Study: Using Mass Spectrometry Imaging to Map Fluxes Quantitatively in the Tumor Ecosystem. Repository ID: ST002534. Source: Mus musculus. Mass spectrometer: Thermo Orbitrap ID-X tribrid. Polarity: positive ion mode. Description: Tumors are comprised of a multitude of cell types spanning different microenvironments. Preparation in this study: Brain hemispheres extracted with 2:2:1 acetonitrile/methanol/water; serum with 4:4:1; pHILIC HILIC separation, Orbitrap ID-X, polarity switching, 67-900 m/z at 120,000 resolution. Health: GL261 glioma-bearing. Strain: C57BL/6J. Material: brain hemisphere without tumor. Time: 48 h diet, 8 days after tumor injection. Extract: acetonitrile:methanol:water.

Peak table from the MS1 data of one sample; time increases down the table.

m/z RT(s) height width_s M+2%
86.096 410 3.4e4 9 -
148.080 410 3.4e4 13 -
156.076 410 3.0e4 9 -
453.101 410 2.5e4 9 -
104.037 410 2.2e4 7 -
646.175 410 2.2e4 7 -
427.151 410 1.7e4 7 -
735.573 410 1.7e4 7 -
121.966 410 1.7e4 14 -
347.025 410 1.7e4 13 -
258.106 410 1.6e4 7 -
205.082 410 1.4e4 9 -
176.961 410 1.4e4 13 -
102.055 410 1.2e4 22 -
213.016 410 1.1e4 9 -
199.056 410 1.1e4 11 -
423.075 410 1.0e4 9 -
188.175 410 9.7e3 9 -
72.081 410 9.5e3 24 -
97.028 410 8.8e3 13 -
464.119 410 7.2e3 9 -
221.065 410 7.2e3 14 -
102.127 412 6.2e4 13 -
110.071 412 6.2e4 18 -
105.045 412 2.6e4 38 -
489.103 412 2.5e4 9 -
511.097 412 2.1e4 11 -
271.104 412 1.9e4 9 -
704.171 412 1.9e4 7 -
95.060 412 1.5e4 9 -
234.077 412 1.5e4 13 -
181.108 412 1.4e4 9 -
151.087 412 1.4e4 14 -
210.084 412 1.1e4 11 -
198.087 412 1.1e4 13 -
114.091 412 1.0e4 9 -
264.047 412 9.9e3 13 -
253.008 412 9.2e3 7 -
254.019 412 8.4e3 9 -
149.064 412 7.9e3 13 -
252.108 412 6.7e3 9 -
260.027 412 6.5e3 11 -
152.082 412 5.2e3 26 -
198.123 412 4.2e3 7 -
775.135 414 2.7e4 7 -
90.091 414 2.4e4 18 -
760.585 414 2.3e4 36 -
249.096 414 2.1e4 11 -
170.092 414 2.0e4 18 -
112.050 414 2.0e4 26 -
255.065 414 1.8e4 9 -
309.129 414 1.5e4 9 -
93.045 414 1.4e4 15 -
275.135 414 1.2e4 11 -
179.048 414 5.7e3 18 -
82.048 414 4.3e3 44 -
176.100 416 4.9e4 7 -
159.074 416 4.5e4 5 -
176.971 416 2.0e4 9 -
190.107 416 2.0e4 16 -
116.071 416 1.1e4 16 -
786.185 416 9.8e3 7 -
88.076 416 7.3e3 11 -
325.106 416 7.2e3 7 -
130.086 416 5.1e3 7 -
107.060 416 4.9e3 17 -
582.061 418 6.3e4 9 -
113.071 418 2.4e4 9 -
170.092 418 1.7e4 9 -
284.053 418 1.5e4 20 -
115.087 418 1.4e4 15 -
191.066 418 1.4e4 9 -
308.085 418 1.4e4 17 -
638.057 418 1.4e4 7 -
70.065 418 1.3e4 9 -
114.091 418 1.1e4 15 -
743.146 418 9.7e3 7 -
123.080 418 7.7e3 88 -
123.100 418 7.2e3 18 -
87.063 418 6.5e3 7 -
198.085 418 6.3e3 11 -
118.086 418 6.0e3 42 -
260.053 418 5.7e3 7 -
109.076 418 4.1e3 24 -
88.111 419 3.8e4 7 -
104.037 419 2.3e4 127 -
241.049 419 2.1e4 11 -
262.103 419 1.7e4 15 -
203.085 419 1.3e4 26 -
114.055 419 6.1e3 13 -
80.024 419 4.5e3 7 -
98.060 419 2.8e3 11 -
630.071 421 4.1e4 7 -
130.159 421 2.0e4 17 -
166.086 421 1.7e4 20 -
625.116 421 1.3e4 7 -
259.129 421 1.1e4 6 -
138.055 421 1.0e4 7 -
482.198 421 1.0e4 7 -
405.010 421 9.3e3 7 -
213.073 421 8.8e3 13 -
241.154 421 7.0e3 88 -
420.163 421 6.7e3 7 -
144.065 421 5.4e3 9 -
371.036 423 2.6e4 11 -
212.043 423 2.5e4 7 -
336.140 423 2.2e4 11 -
235.092 423 1.7e4 9 -
148.072 423 1.6e4 9 -
218.113 423 1.3e4 9 -
263.111 423 8.3e3 7 -
126.022 423 7.4e3 25 -
137.044 425 5.9e4 9 -
615.155 425 3.8e4 9 -
706.066 425 2.5e4 7 -
233.067 425 1.1e4 9 -
749.108 425 1.1e4 7 -
133.074 425 1.0e4 16 -
176.055 425 9.2e3 15 -
314.108 425 7.3e3 11 -
100.076 425 6.8e3 22 -
83.060 427 5.2e4 11 -
490.074 427 4.5e4 7 -
136.062 427 4.4e4 18 -
110.070 427 4.4e4 6 -
93.045 427 2.9e4 11 -
164.008 427 2.7e4 11 -
95.060 427 1.3e4 11 -
89.060 427 7.6e3 17 -
96.044 427 7.6e3 11 -
112.555 427 7.0e3 7 -
217.082 427 6.5e3 11 -
157.073 427 4.8e3 7 -
223.119 429 5.9e4 11 -
459.903 429 5.8e4 13 -
336.894 429 5.3e4 16 -
416.861 429 4.4e4 13 -
116.143 429 3.4e4 59 -
502.945 429 2.6e4 13 -
232.125 429 2.5e4 9 -
80.049 429 2.5e4 22 -
224.103 429 2.3e4 9 -
138.091 429 1.9e4 17 -
196.961 429 1.4e4 7 -
158.154 429 1.4e4 22 -
111.075 429 1.1e4 11 -
435.957 429 1.0e4 9 -
123.964 429 9.7e3 18 -
381.022 429 9.4e3 9 -
103.075 429 9.1e3 29 -
245.042 429 8.0e3 7 -
261.985 429 5.8e3 16 -
107.060 429 5.3e3 27 -
222.149 429 4.8e3 24 -
133.063 429 4.5e3 20 -
143.023 429 3.2e3 11 -
424.065 431 2.3e4 11 -
202.180 431 2.0e4 52 -
337.980 431 1.9e4 9 -
240.003 431 1.8e4 11 -
120.966 431 9.6e3 16 -
545.987 431 7.8e3 9 -
557.880 431 5.7e3 11 -
215.103 432 4.7e4 11 -
710.075 432 1.7e4 11 -
384.150 432 1.5e4 13 -
526.014 432 1.3e4 9 -
305.027 432 1.0e4 11 -
282.118 432 9.0e3 11 -
107.009 432 8.2e3 9 -
667.033 432 7.8e3 7 -
745.913 432 7.5e3 11 -
478.999 432 6.8e3 7 -
118.123 432 6.7e3 20 -
576.977 432 5.7e3 11 -
655.856 432 4.9e3 9 -
152.070 432 4.9e3 20 -
240.142 432 3.7e3 16 -
247.129 434 6.6e4 9 -
102.127 434 4.5e4 7 -
335.074 434 4.1e4 11 -
379.936 434 3.8e4 20 -
450.019 434 3.2e4 13 -
164.008 434 3.0e4 18 -
198.076 434 1.8e4 13 -
142.024 434 1.8e4 24 -
93.040 434 1.7e4 31 -
203.085 434 1.6e4 53 -
639.125 434 1.6e4 14 -
90.091 434 1.5e4 18 -
230.102 434 1.1e4 9 -
599.836 434 8.8e3 15 -
567.970 434 8.7e3 11 -
481.884 434 6.2e3 13 -
591.038 434 6.2e3 9 -
788.956 434 5.9e3 11 -
488.003 434 5.5e3 16 -
372.045 434 4.6e3 14 -
665.947 434 4.3e3 11 -
151.096 434 3.8e3 26 -
